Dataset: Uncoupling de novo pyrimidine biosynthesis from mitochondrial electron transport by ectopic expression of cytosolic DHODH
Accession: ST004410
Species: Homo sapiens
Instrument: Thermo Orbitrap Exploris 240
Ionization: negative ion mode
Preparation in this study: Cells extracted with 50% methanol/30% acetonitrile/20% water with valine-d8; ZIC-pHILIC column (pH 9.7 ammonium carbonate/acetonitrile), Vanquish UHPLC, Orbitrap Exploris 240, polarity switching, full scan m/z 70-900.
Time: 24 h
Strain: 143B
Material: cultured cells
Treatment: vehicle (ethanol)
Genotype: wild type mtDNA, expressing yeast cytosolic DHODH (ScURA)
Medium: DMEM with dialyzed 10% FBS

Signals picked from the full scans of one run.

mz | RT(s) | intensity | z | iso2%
488.162 | 472 | 2.3e5 | - | -
658.178 | 472 | 2.3e5 | - | -
255.238 | 472 | 2.0e5 | - | -
331.055 | 472 | 1.9e5 | - | -
521.132 | 472 | 6.7e5 | - | -
168.028 | 472 | 6.7e5 | - | -
147.043 | 472 | 4.3e5 | - | -
243.062 | 472 | 4.0e5 | - | -
170.997 | 472 | 2.1e5 | - | -
157.087 | 472 | 1.8e5 | - | -
297.244 | 472 | 1.8e5 | - | -
146.042 | 473 | 8.0e5 | - | -
357.133 | 473 | 2.3e5 | - | -
819.261 | 473 | 1.8e5 | - | -
269.249 | 473 | 1.8e5 | - | -
476.165 | 474 | 1.2e6 | - | -
349.018 | 474 | 2.6e5 | - | -
103.999 | 474 | 2.2e5 | - | -
397.114 | 475 | 2.8e5 | - | -
96.009 | 476 | 1.7e5 | - | -
60.990 | 477 | 8.6e5 | - | -
681.213 | 477 | 4.3e5 | - | -
498.146 | 477 | 3.6e5 | - | -
293.099 | 477 | 3.1e5 | - | -
281.249 | 477 | 2.0e5 | - | -
60.980 | 477 | 1.4e5 | - | -
205.160 | 477 | 1.3e5 | - | -
842.297 | 478 | 6.3e5 | - | -
218.035 | 478 | 2.8e5 | - | -
695.244 | 480 | 9.4e5 | - | -
239.140 | 480 | 4.7e5 | - | -
512.177 | 480 | 3.3e5 | - | -
468.129 | 480 | 2.8e5 | - | -
328.128 | 480 | 2.3e5 | - | -
103.004 | 480 | 1.6e5 | - | -
168.043 | 481 | 5.9e5 | - | -
226.865 | 481 | 4.0e5 | - | -
878.310 | 481 | 3.3e5 | - | -
152.012 | 481 | 3.2e5 | - | -
112.040 | 481 | 2.7e5 | - | -
